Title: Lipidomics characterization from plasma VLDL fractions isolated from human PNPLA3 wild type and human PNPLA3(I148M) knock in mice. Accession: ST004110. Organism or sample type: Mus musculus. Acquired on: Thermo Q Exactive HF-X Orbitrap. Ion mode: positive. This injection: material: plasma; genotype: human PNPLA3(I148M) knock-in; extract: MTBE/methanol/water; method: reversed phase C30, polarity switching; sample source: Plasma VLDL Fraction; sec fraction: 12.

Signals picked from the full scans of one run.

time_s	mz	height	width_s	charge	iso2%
1522	395.2150	4.2e5	8	-	-
1522	425.2255	4.2e5	7	-	-
1522	248.1505	4.1e5	7	-	-
1522	401.2257	4.1e5	5	-	-
1522	295.1509	4.1e5	10	-	-
1523	211.1553	3.9e7	5	1	-
1523	223.1917	4.9e6	6	1	-
1523	221.1397	3.2e6	6	1	-
1523	339.1773	3.2e6	7	1	-
1523	252.1443	2.4e6	7	1	-
1523	353.1930	2.3e6	5	-	-
1523	251.1502	2.2e6	8	1	10
1523	207.1242	2.1e6	7	1	-
1523	235.1553	2.0e6	7	-	-
1523	311.1823	1.8e6	7	1	-
1523	327.1774	1.6e6	6	-	-
1523	281.1719	1.6e6	7	-	-
1523	240.1454	1.5e6	8	-	-
1523	325.1980	1.4e6	9	-	-
1523	254.1611	1.1e6	8	-	-
1523	345.2758	1.0e6	7	-	-
1523	309.2030	1.0e6	9	-	-
1523	293.1717	8.9e5	12	-	-
1523	249.1708	7.5e5	10	-	-
1523	362.1506	7.0e5	36	-	-
1523	205.1700	6.8e5	10	-	-
1523	265.1770	6.4e5	13	-	-
1523	309.1666	6.0e5	8	-	-
1523	427.2415	5.6e5	6	-	-
1523	283.2126	5.4e5	14	-	-
1523	252.1816	5.4e5	15	-	-
1523	272.9443	5.2e5	6	-	-
1523	413.2261	5.1e5	6	-	-
1523	453.2202	4.9e5	6	-	-
1523	303.1564	4.9e5	6	-	-
1523	467.2355	4.7e5	5	-	-
1523	351.2136	4.7e5	7	-	-
1523	367.2451	4.6e5	12	-	-
1523	279.1563	4.5e5	16	-	-
1523	305.1718	4.5e5	12	-	-
1523	365.1925	4.4e5	9	-	-
1523	220.9347	4.4e5	6	-	-
1523	288.9218	4.3e5	9	-	-
1523	443.2361	4.1e5	5	-	-
1524	299.1824	1.9e6	11	1	16
1524	365.2408	1.5e6	5	-	-
1524	339.2138	1.3e6	10	-	-
1524	337.2343	1.2e6	10	-	-
1524	295.1875	1.1e6	27	-	-
1524	337.1980	1.0e6	7	-	-
1524	265.2133	9.8e5	9	-	-
1524	246.1013	9.5e5	10	1	-
1524	321.2031	8.7e5	10	-	-
1524	353.2293	7.7e5	21	-	-
1524	249.1546	6.9e5	10	-	-
1524	307.1874	6.7e5	11	-	-
1524	243.1113	6.5e5	34	-	-
1524	283.1874	5.9e5	31	-	-
1524	222.1350	5.5e5	14	-	-
1524	368.2036	4.4e5	6	-	-
1524	345.2396	4.0e5	12	-	-
1524	409.2308	4.0e5	9	-	-
1524	305.2081	3.9e5	16	-	-
1525	209.1761	4.8e7	7	1	-
1525	323.2187	1.7e6	11	1	-
1525	230.1237	1.5e6	9	-	-
1525	238.1662	1.5e6	7	-	-
1525	331.2601	1.1e6	8	1	-
1525	253.1769	9.7e5	9	-	-
1525	215.1615	8.9e5	12	-	-
1525	210.1733	7.1e5	5	-	-
1525	379.2200	5.9e5	7	-	-
1525	293.2081	5.5e5	20	-	-
1525	279.1925	4.6e5	30	-	-
1525	412.3180	4.3e5	11	-	-
1526	261.0657	9.6e5	6	-	-
1526	224.1506	8.5e5	12	-	-
1526	213.1709	8.3e5	22	-	-
1526	275.1171	6.6e5	8	-	-
1526	280.0965	5.9e5	6	-	-
1526	379.0136	5.4e5	6	-	-
1526	269.2334	5.3e5	10	-	-
1526	211.0927	5.1e5	14	-	-
1526	347.2300	5.1e5	9	-	-
1526	378.9775	4.1e5	4	-	-
1526	256.0870	4.0e5	11	-	-
1527	398.3025	5.7e5	11	-	-
1527	319.2237	5.4e5	15	-	-
1527	281.2334	5.3e5	16	-	-
1527	301.2230	4.7e5	12	-	-
1527	331.2237	4.4e5	16	-	-
1527	242.1976	4.2e5	12	-	-
1528	243.1563	1.7e6	10	1	-
1528	225.1459	9.2e5	12	-	-
1528	295.2239	7.0e5	16	-	-
1528	347.2550	4.2e5	17	-	-
1528	255.2177	2.9e6	11	1	-
1528	235.1916	5.6e5	17	-	-
1529	239.1865	1.2e7	11	1	-
1529	235.1301	2.1e6	14	1	-
1529	267.1926	1.7e6	17	1	-
1529	333.2394	1.3e6	14	1	-
1529	269.1718	8.1e5	30	-	-
1529	229.1659	4.6e5	23	-	-
1529	311.2186	4.5e5	25	-	-
1529	292.1514	4.4e5	12	-	-
1530	255.1562	1.0e6	30	-	-
1531	271.1875	8.7e5	31	-	-
1532	241.2021	5.2e6	13	1	-
1532	297.2031	1.7e6	18	1	-
1532	203.1503	1.0e6	24	-	-
1532	221.1761	1.0e6	21	-	-
1532	335.2550	7.7e5	17	-	-
1532	249.1458	7.2e5	17	-	-
1532	314.1524	4.3e5	12	1	69
1533	225.1709	6.7e7	15	1	1
1533	257.1719	1.1e6	16	-	-
1533	265.2385	1.1e6	18	1	-
1533	226.1678	9.9e5	17	-	-
1534	275.1230	6.6e5	15	-	-
1535	225.1578	4.7e5	15	-	-
1535	225.1605	4.0e5	12	-	-
1535	253.1406	4.6e5	275	-	-
1537	255.1814	6.4e5	32	-	-
1537	225.1839	4.5e5	14	-	-
1537	227.1864	1.7e6	22	1	-
1538	245.1719	2.9e6	18	-	-
1539	227.1613	1.3e6	26	1	-
1539	251.2229	1.0e6	26	1	-
1539	287.1823	5.8e5	25	-	-
1543	227.0702	2.0e6	29	1	-
1544	218.0713	5.1e5	19	-	-
1545	248.1056	4.1e5	20	-	-
1546	211.1166	6.9e6	22	1	1
1546	227.0904	4.1e5	22	-	-
1547	245.0543	5.7e5	31	-	-
1550	208.0394	1.3e6	39	-	-
1564	223.0700	6.6e5	45	-	-
